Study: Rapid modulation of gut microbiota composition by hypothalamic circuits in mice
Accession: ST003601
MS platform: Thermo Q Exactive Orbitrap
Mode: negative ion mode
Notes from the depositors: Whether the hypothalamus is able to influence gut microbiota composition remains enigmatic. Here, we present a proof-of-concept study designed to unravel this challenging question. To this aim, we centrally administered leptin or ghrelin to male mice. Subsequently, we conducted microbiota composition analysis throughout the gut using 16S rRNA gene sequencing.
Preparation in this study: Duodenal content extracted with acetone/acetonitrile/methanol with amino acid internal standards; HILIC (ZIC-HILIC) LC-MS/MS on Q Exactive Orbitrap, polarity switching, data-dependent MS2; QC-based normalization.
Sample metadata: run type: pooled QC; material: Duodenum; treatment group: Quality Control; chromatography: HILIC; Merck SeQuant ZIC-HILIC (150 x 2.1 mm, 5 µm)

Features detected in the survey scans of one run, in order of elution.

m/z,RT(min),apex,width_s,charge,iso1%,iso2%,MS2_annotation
61.9883,7.55,6.5e6,26,-,-,-,
317.0186,7.55,3.2e6,13,1,7,-,
128.0367,7.55,1.7e6,52,-,-,-,
301.0236,7.55,6.7e5,10,-,-,-,
133.0155,7.61,9.8e6,55,-,-,-,
530.2784,7.61,2.5e6,13,1,26,-,
145.0154,7.61,9.6e5,49,-,-,-,
464.3147,7.61,8.9e5,10,-,-,-,
175.0257,7.72,6.6e7,10,-,-,-,C6H7O6-
132.8691,7.72,2.0e6,26,-,-,-,
476.2781,7.72,1.6e6,10,1,24,-,
134.8664,7.72,1.2e6,39,-,-,-,
91.0044,7.77,1.5e8,32,1,0,-,
175.0258,7.82,3.5e8,10,1,7,1,
351.0574,7.82,4.2e7,13,1,12,-,C12H15O12-
238.0208,7.82,1.3e7,16,1,7,2,
480.3092,7.82,5.7e6,10,-,-,-,
211.0021,7.82,3.9e6,23,1,5,35,
115.0050,7.82,2.5e6,16,1,3,-,
309.0463,7.82,1.8e6,16,1,15,-,
289.0175,7.82,1.7e6,13,1,13,-,
478.2936,7.82,1.4e6,10,1,27,-,LPE 18:1; C23H46NO7P [M-H]-
245.9842,7.82,8.8e5,23,-,-,-,
452.2781,7.88,4.0e6,10,1,24,-,
68.9958,7.93,6.7e5,23,-,-,-,
160.8432,7.98,5.7e6,10,-,-,-,
162.8403,7.98,5.4e6,10,-,-,-,
187.8618,7.98,5.0e6,10,-,-,-,
92.0077,7.98,3.4e6,75,-,-,-,
189.8589,7.98,3.2e6,10,-,-,-,
80.9654,7.98,1.9e6,16,-,-,-,
164.8372,7.98,1.8e6,10,-,-,-,
288.6194,7.98,1.5e6,13,2,32,-,
231.9319,7.98,1.0e6,45,-,-,-,
215.0334,7.98,8.9e5,13,-,-,-,
124.9927,8.04,2.1e7,13,1,2,4,
301.0235,8.04,6.9e6,10,-,-,-,
382.1004,8.09,1.3e6,13,-,-,-,C14H16N5O8-
854.5944,8.09,1.0e6,10,-,-,-,
826.5614,8.15,2.6e6,14,1,49,22,
61.9881,8.15,9.9e5,23,-,-,-,
802.5628,8.26,4.7e6,16,1,49,16,PC 34:2; C42H80NO8P [M+HCOO]-
300.1929,8.26,1.3e6,13,1,17,-,
830.5930,8.26,1.3e6,19,1,48,14,PC 36:2; C44H84NO8P [M+HCOO]-
225.0621,8.32,1.1e6,32,1,8,-,
179.0571,8.32,9.3e5,16,1,8,-,
133.0155,8.37,1.2e7,13,1,4,-,
164.0727,8.37,1.4e6,13,1,11,-,
215.0334,8.37,1.2e6,13,-,-,-,
231.9319,8.37,1.1e6,9,-,-,-,
344.2192,8.37,8.9e5,13,1,17,-,
174.0998,8.37,6.8e5,13,-,-,-,
93.0086,8.47,1.7e6,32,-,-,-,
91.0044,8.53,1.4e8,16,-,-,-,
194.1041,8.53,2.3e7,13,1,7,1,
184.0754,8.53,6.9e5,16,-,-,-,
89.0251,8.58,4.4e6,42,-,-,-,
130.0886,8.58,2.9e6,13,1,5,-,
299.0984,8.58,2.4e6,13,-,-,-,C10H19O10-
105.0205,8.58,1.7e6,32,1,4,-,
266.0878,8.58,1.2e6,13,-,-,-,
140.9873,8.58,1.2e6,13,-,-,-,
286.1770,8.58,1.0e6,13,-,-,-,
137.1057,8.58,9.4e5,9,-,-,-,
91.0015,8.58,9.2e5,35,-,-,-,
371.2302,8.58,6.6e5,9,-,-,-,
68.9958,8.58,6.1e5,29,-,-,-,
61.9883,8.63,6.9e6,16,-,-,-,
126.9372,8.63,1.4e6,22,-,-,-,
187.8618,8.69,1.5e6,10,-,-,-,
283.0781,8.69,1.4e6,10,1,9,7,
254.0154,8.69,9.2e5,10,-,-,-,
189.8589,8.69,9.0e5,10,-,-,-,
364.1878,8.69,6.1e5,10,-,-,-,
91.0044,8.74,1.6e8,19,1,0,-,
167.0221,8.79,7.7e7,13,1,6,-,
80.9752,8.79,5.6e6,10,-,-,-,
202.9985,8.79,4.3e6,13,-,-,-,
747.5669,8.79,3.7e6,13,1,45,11,
82.9723,8.79,2.3e6,10,-,-,-,
201.1252,8.79,1.6e6,13,1,10,-,
737.5384,8.79,1.5e6,10,1,42,36,
168.0194,8.79,1.1e6,13,-,-,-,
437.2173,8.79,9.0e5,13,1,12,28,
366.1804,8.79,6.4e5,13,-,-,-,
160.8433,8.85,3.1e7,16,-,-,-,
164.8372,8.85,9.3e6,13,-,-,-,
175.0258,8.85,6.1e6,26,1,6,1,C6H7O6-
197.8087,8.85,4.5e6,13,-,-,-,
195.8116,8.85,3.3e6,26,1,2,-,
255.8222,8.85,2.5e6,23,-,-,-,
226.9969,8.85,2.4e6,16,1,7,-,
199.8057,8.85,1.9e6,26,-,-,-,
130.9585,8.85,8.8e5,13,-,-,-,
221.9033,8.85,8.5e5,16,-,-,-,
330.2035,8.85,7.4e5,13,1,18,-,
217.0490,8.90,1.9e7,13,1,6,31,
256.0596,8.90,1.6e7,13,1,8,30,
235.1091,8.90,1.3e6,10,-,-,-,
357.0893,8.90,1.0e6,20,1,15,-,
181.0727,8.90,9.2e5,13,-,-,-,
259.8159,8.90,7.9e5,23,-,-,-,
161.8436,8.90,7.1e5,23,-,-,-,
554.3026,8.96,2.0e6,10,1,33,-,
218.9658,8.96,1.9e6,23,1,4,35,
208.9353,8.96,1.6e6,13,-,-,-,
140.9771,8.96,1.3e6,13,-,-,-,
414.2359,8.96,1.2e6,13,-,-,-,
87.9732,8.96,1.1e6,13,-,-,-,
564.3312,8.96,1.0e6,16,1,28,-,
195.9768,8.96,8.8e5,13,-,-,-,
89.9704,8.96,7.5e5,13,-,-,-,
193.9798,8.96,6.7e5,13,-,-,-,
210.9322,8.96,6.3e5,13,-,-,-,
80.9753,9.01,3.1e7,13,1,1,30,
296.6171,9.01,1.5e7,13,2,28,-,
594.2413,9.01,4.1e6,13,1,27,-,
558.3338,9.01,3.6e6,10,-,-,-,
70.9462,9.01,2.6e6,13,-,-,-,
72.9433,9.01,1.9e6,13,-,-,-,
142.9740,9.01,1.3e6,13,-,-,-,
297.6146,9.01,8.7e5,13,-,-,-,
530.3010,9.07,6.8e6,10,-,-,-,
532.2972,9.07,2.1e6,10,-,-,-,
568.3626,9.07,1.4e6,10,1,30,-,LPC 18:0; C26H54NO7P [M+HCOO]-
540.3297,9.12,1.3e7,13,1,27,-,LPC 16:0; C24H50NO7P [M+HCOO]-
61.9883,9.12,3.5e6,13,-,-,-,
217.0488,9.17,7.2e6,13,1,6,31,
154.0587,9.17,1.8e6,10,-,-,-,
148.0450,9.17,1.6e6,10,-,-,-,
265.1191,9.17,9.8e5,13,-,-,-,
181.0727,9.17,6.2e5,13,-,-,-,
61.9883,9.23,8.0e6,13,-,-,-,
110.9771,9.23,1.8e6,13,-,-,-,
215.0336,9.28,7.2e7,16,1,7,32,
225.0622,9.28,2.4e7,13,1,8,2,
179.0571,9.28,1.4e7,13,1,6,-,
242.0521,9.28,7.4e6,19,1,7,2,
161.0467,9.28,1.5e6,13,1,6,-,
119.0363,9.28,1.2e6,16,-,-,-,
113.0258,9.28,8.5e5,13,-,-,-,
143.0361,9.28,8.2e5,13,-,-,-,
101.0255,9.28,7.1e5,13,-,-,-,
71.0139,9.28,6.5e5,29,-,-,-,
257.8192,9.33,5.1e6,19,-,-,-,
255.8222,9.33,5.1e6,19,-,-,-,
89.0251,9.33,4.6e6,39,-,-,-,
259.8160,9.33,1.5e6,22,-,-,-,
132.8691,9.33,1.1e6,109,-,-,-,
91.0044,9.39,1.8e8,22,1,2,-,
160.8433,9.39,3.2e7,26,-,-,-,
162.8403,9.39,3.0e7,26,1,2,32,
158.8478,9.39,1.9e6,26,-,-,-,
259.1297,9.39,1.1e6,13,-,-,-,
166.8342,9.39,9.7e5,26,-,-,-,
316.1879,9.39,8.2e5,13,1,16,-,
199.0384,9.39,6.4e5,13,-,-,-,
187.8619,9.44,9.4e6,22,1,2,62,
245.0434,9.44,3.2e6,16,1,6,25,
191.8560,9.44,9.4e5,22,-,-,-,
61.9883,9.49,9.7e6,13,-,-,-,
82.9724,9.49,1.9e6,23,-,-,-,
187.1096,9.49,1.6e6,16,1,7,-,
221.0936,9.49,1.1e6,13,-,-,-,
373.2093,9.49,8.3e5,13,-,-,-,
134.8664,9.49,6.5e5,109,-,-,-,
214.8806,9.49,6.2e5,19,-,-,-,
289.0695,9.49,6.1e5,16,1,10,34,
133.0155,9.55,2.6e7,35,-,-,-,
128.0366,9.55,2.2e6,71,-,-,-,
208.9352,9.60,3.3e6,16,-,-,-,
254.0154,9.60,6.8e5,26,-,-,-,
91.0044,9.66,1.6e8,13,-,-,-,
235.9539,9.66,1.5e6,16,-,-,-,
210.9322,9.66,1.3e6,16,-,-,-,
172.9588,9.66,1.0e6,35,-,-,-,
305.0180,9.71,1.2e6,13,-,-,-,
343.1989,9.71,1.1e6,13,-,-,-,
140.9873,9.71,1.1e6,42,-,-,-,
258.1458,9.71,8.2e5,13,-,-,-,
379.1756,9.71,7.2e5,13,-,-,-,
217.1199,9.76,2.0e6,16,1,10,-,
251.1038,9.76,1.2e6,10,-,-,-,
244.1304,9.76,6.9e5,10,-,-,-,
91.0044,9.87,1.8e8,32,-,-,-,
225.0622,9.87,3.0e7,13,1,8,1,
215.0336,9.87,2.2e7,16,1,7,32,
179.0572,9.87,1.8e7,13,1,2,1,
242.0521,9.87,9.9e6,13,1,6,2,
89.0251,9.87,5.1e6,128,1,3,-,
124.0087,9.87,4.5e6,10,-,-,-,
161.0467,9.87,1.9e6,13,1,5,-,
119.0363,9.87,1.5e6,13,-,-,-,
113.0258,9.87,1.2e6,13,-,-,-,
143.0362,9.87,1.1e6,13,-,-,-,
101.0255,9.87,1.0e6,13,-,-,-,
71.0139,9.87,9.1e5,13,-,-,-,
180.0676,9.92,9.1e6,13,1,9,-,
190.0947,9.92,4.0e6,10,-,-,-,
322.1410,9.92,7.9e5,13,-,-,-,
134.0189,9.98,1.6e6,58,-,-,-,
245.1142,10.03,6.4e5,13,1,9,-,
251.1038,10.03,6.2e5,9,-,-,-,
162.0783,10.08,5.5e6,13,1,6,-,
160.8431,10.08,3.4e6,13,-,-,-,
162.8402,10.08,3.2e6,13,1,3,-,
187.8618,10.08,2.2e6,13,-,-,-,
245.9843,10.08,2.1e6,45,1,3,-,
117.0206,10.08,1.8e6,41,-,-,-,
82.9724,10.08,1.4e6,16,-,-,-,
115.0050,10.08,1.4e6,58,1,4,-,
189.8589,10.08,1.3e6,13,-,-,-,
174.0417,10.08,7.8e5,13,-,-,-,
133.0155,10.14,3.6e7,42,-,-,-,
111.0213,10.14,1.2e6,38,-,-,-,
140.9873,10.14,1.2e6,19,-,-,-,
173.0100,10.14,7.9e5,29,1,7,-,
195.0518,10.14,6.2e5,29,-,-,-,
209.0673,10.14,6.1e5,22,-,-,-,
182.9976,10.19,5.0e6,16,-,-,-,
101.0254,10.19,4.5e6,16,1,4,-,
207.0516,10.19,1.0e6,42,-,-,-,
130.0886,10.19,7.2e5,29,1,7,-,
231.9321,10.24,1.4e7,70,-,-,-,
187.9427,10.24,1.4e6,74,1,4,-,
248.9219,10.24,8.7e5,42,-,-,-,
229.9375,10.24,7.1e5,74,-,-,-,
152.9970,10.30,1.5e6,13,-,-,-,
232.9315,10.30,1.3e6,74,1,24,-,
337.0443,10.30,8.6e5,13,-,-,-,
128.0366,10.35,2.8e6,48,-,-,-,
185.0228,10.35,1.3e6,13,-,-,-,
91.0044,10.40,2.0e8,13,1,2,1,
235.9539,10.40,2.3e6,32,-,-,-,
254.9817,10.40,1.8e6,16,1,7,5,
208.9352,10.40,1.4e6,38,-,-,-,
120.0137,10.46,1.2e6,16,-,-,-,
309.0584,10.46,7.6e5,10,-,-,-,
124.0208,10.46,6.4e5,16,-,-,-,
91.0043,10.51,2.1e8,38,-,-,-,
366.0802,10.51,1.9e6,13,1,13,-,
206.1040,10.56,1.5e6,16,1,10,-,
217.1199,10.62,7.8e5,13,-,-,-,
170.9980,10.72,5.4e6,13,-,-,-,
152.9875,10.72,1.2e6,13,-,-,-,
80.9656,10.72,1.2e6,10,-,-,-,
128.9609,10.88,6.3e7,13,1,2,8,
212.9215,10.88,2.5e6,10,-,-,-,
296.8821,10.88,2.3e6,13,-,-,-,
207.9694,10.93,1.1e7,10,-,-,-,
135.0322,10.93,9.1e5,29,-,-,-,C5H3N4O-
91.0044,10.99,2.1e8,16,1,2,-,
124.0087,10.99,1.1e8,13,1,2,4,
286.9777,10.99,2.5e6,10,-,-,-,
125.0081,10.99,8.4e5,13,-,-,-,
387.1146,11.10,2.7e6,13,1,14,4,
404.1048,11.10,2.1e6,10,-,-,-,
118.0524,11.15,3.4e7,13,1,4,1,
123.0628,11.15,2.7e7,13,-,-,-,
61.9883,11.15,5.2e6,13,-,-,-,
231.9320,11.15,3.3e6,13,-,-,-,
74.0249,11.15,1.2e6,13,-,-,-,
186.0392,11.15,1.1e6,10,-,-,-,
126.9372,11.15,9.6e5,16,-,-,-,
122.0594,11.15,8.9e5,13,-,-,-,
134.0189,11.15,8.9e5,25,-,-,-,
191.0499,11.15,7.3e5,10,-,-,-,
140.9874,11.15,7.1e5,19,-,-,-,
218.9639,11.15,6.9e5,13,-,-,-,
128.9343,11.15,6.8e5,13,-,-,-,
134.0484,11.15,6.5e5,138,-,-,-,
91.0044,11.20,2.0e8,19,1,0,-,
130.0634,11.31,3.7e7,13,1,4,-,
88.0411,11.31,7.8e6,16,1,4,-,
245.0432,11.31,4.0e6,13,-,-,-,
198.0503,11.31,9.7e5,13,-,-,-,
146.9671,11.41,2.8e6,16,-,-,-,
110.9866,11.41,2.3e6,16,-,-,-,
159.0786,11.41,1.3e6,16,-,-,-,
108.0136,11.47,8.8e5,16,-,-,-,
91.0044,11.52,2.0e8,32,-,-,-,
146.0471,11.52,5.9e7,13,1,6,-,
152.0608,11.52,1.2e7,13,-,-,-,
245.9843,11.52,1.4e6,16,-,-,-,
214.0339,11.52,1.1e6,10,-,-,-,
133.0155,11.57,3.4e7,16,-,-,-,
115.0050,11.57,7.9e5,16,-,-,-,
91.0044,11.63,2.0e8,13,1,2,1,
306.0768,11.63,2.5e7,13,1,10,4,
328.0586,11.63,1.1e6,13,-,-,-,
128.0366,11.68,5.0e6,45,-,-,-,
225.0621,11.68,4.5e6,13,1,7,-,
387.1145,11.68,2.2e6,13,-,-,-,
346.0561,11.68,1.0e6,13,1,9,-,
112.9870,11.79,1.3e8,16,1,2,1,
180.9740,11.79,2.2e7,13,1,3,1,
248.9606,11.79,1.9e7,13,1,4,-,
316.9479,11.79,1.1e7,13,1,5,2,
384.9353,11.79,5.4e6,13,1,7,-,
452.9225,11.79,2.8e6,13,1,9,-,
91.0014,11.79,1.7e6,23,-,-,-,
520.9094,11.79,1.6e6,13,-,-,-,
588.8975,11.79,9.4e5,10,-,-,-,
656.8857,11.79,6.1e5,10,-,-,-,
145.0630,11.84,3.2e6,13,1,5,-,
213.0499,11.84,1.2e6,13,-,-,-,
61.9883,12.00,2.1e6,10,-,-,-,
131.0474,12.06,6.6e6,13,1,4,-,
104.0363,12.06,5.6e6,13,1,3,-,
108.0436,12.06,4.0e6,13,-,-,-,
189.0137,12.06,9.7e5,13,-,-,-,
172.0237,12.06,9.5e5,13,-,-,-,
132.0315,12.11,6.0e6,16,1,4,-,
231.0184,12.11,5.5e6,13,-,-,-,
137.0419,12.11,4.9e6,16,-,-,-,
61.9883,12.11,4.0e6,16,-,-,-,
195.0517,12.11,1.7e6,16,1,6,-,
171.0074,12.11,1.5e6,16,1,3,-,
149.0465,12.11,9.2e5,13,-,-,-,
213.0081,12.11,8.5e5,13,-,-,-,
91.0044,12.27,2.2e8,39,-,-,-,
129.9770,12.27,8.3e5,36,-,-,-,
242.0521,12.38,1.1e6,13,-,-,-,
261.0283,12.38,9.1e5,10,-,-,-,
146.9672,12.49,5.7e6,36,-,-,-,
235.9539,12.49,7.5e5,68,-,-,-,
91.0044,12.54,2.0e8,20,-,-,-,
61.9883,12.59,5.2e6,36,-,-,-,
174.0894,12.59,3.7e6,13,-,-,-,
131.0839,12.59,8.2e5,10,-,-,-,
214.0494,12.76,1.5e7,13,1,5,-,
282.0359,12.76,8.7e5,13,-,-,-,
242.0521,12.81,7.3e5,10,-,-,-,
91.0044,12.86,1.9e8,13,-,-,-,
133.0156,12.86,1.1e7,26,1,5,-,
261.0284,12.86,1.8e6,13,-,-,-,
231.9320,12.92,1.6e6,48,-,-,-,
133.0156,13.03,1.2e7,48,1,4,-,
96.9705,13.03,1.4e6,32,-,-,-,
164.9581,13.08,6.1e5,32,-,-,-,
91.0044,13.19,2.0e8,45,-,-,-,
61.9883,13.19,6.8e6,32,-,-,-,
92.0077,13.34,4.7e6,45,-,-,-,
128.0366,13.34,2.5e6,16,-,-,-,
302.1013,13.51,2.7e7,13,1,10,2,
242.0802,13.51,2.5e6,13,1,8,-,C7H17NO6P-
559.2049,13.51,9.9e5,13,-,-,-,
93.0086,13.56,2.0e6,61,-,-,-,
191.0682,13.93,6.4e5,13,-,-,-,
91.0014,14.09,1.4e6,51,-,-,-,
91.0044,14.15,2.1e8,55,1,2,-,
112.0530,14.20,1.4e6,171,-,-,-,
146.9672,14.41,7.6e6,58,-,-,-,
61.9883,14.41,7.2e6,90,-,-,-,
235.9539,14.41,8.5e5,58,-,-,-,
187.8618,14.47,1.0e6,45,-,-,-,
129.9770,14.47,7.2e5,64,-,-,-,
160.8431,14.47,6.6e5,48,-,-,-,
189.8589,14.47,6.3e5,45,-,-,-,
128.0366,14.52,3.8e6,87,-,-,-,
93.0086,14.52,2.2e6,55,-,-,-,
91.0044,14.68,2.1e8,26,-,-,-,
133.0156,14.68,9.2e6,42,1,4,1,
228.0649,14.74,8.4e6,19,1,6,1,
245.9843,14.74,2.2e6,180,-,-,-,
168.0442,14.74,1.2e6,19,1,3,-,
146.9672,14.95,2.7e6,13,-,-,-,
93.0087,14.95,1.8e6,10,-,-,-,
91.0013,14.95,1.2e6,22,-,-,-,
96.9610,15.11,8.3e6,13,-,-,-,
194.9283,15.11,7.5e6,10,-,-,-,
231.9320,15.11,2.0e6,22,-,-,-,
216.9099,15.11,8.4e5,13,-,-,-,
174.9384,15.11,7.0e5,13,-,-,-,
61.9883,15.27,7.4e6,22,-,-,-,
91.0044,15.43,2.3e8,16,1,2,1,
128.0366,15.49,6.5e6,23,1,6,-,
135.0326,15.49,1.2e6,566,-,-,-,C5H3N4O-
61.9883,15.65,6.9e6,116,-,-,-,
158.9797,15.65,9.1e5,52,1,16,15,
61.9883,15.75,6.8e6,10,-,-,-,
91.0014,15.91,1.5e6,42,-,-,-,
187.8618,15.97,3.3e6,52,1,3,66,
160.8431,15.97,2.1e6,45,-,-,-,
162.8402,15.97,2.1e6,48,-,-,-,
214.8806,15.97,1.2e6,55,-,-,-,
164.8371,15.97,6.6e5,45,-,-,-,
91.0044,16.07,2.1e8,42,1,2,-,
163.0746,16.18,9.6e6,13,-,-,-,
154.0633,16.18,5.6e6,13,1,6,-,
226.0696,16.18,1.7e6,13,-,-,-,
217.0583,16.18,8.6e5,13,-,-,-,
128.0366,16.34,3.1e6,87,-,-,-,
183.1134,16.50,3.4e6,16,-,-,-,
173.1052,16.50,2.6e6,16,1,6,-,
187.8618,16.77,2.5e6,13,-,-,-,
189.8588,16.77,1.6e6,13,-,-,-,
162.8402,16.77,1.3e6,16,-,-,-,
160.8430,16.77,1.3e6,16,-,-,-,
214.8805,16.77,9.7e5,13,-,-,-,
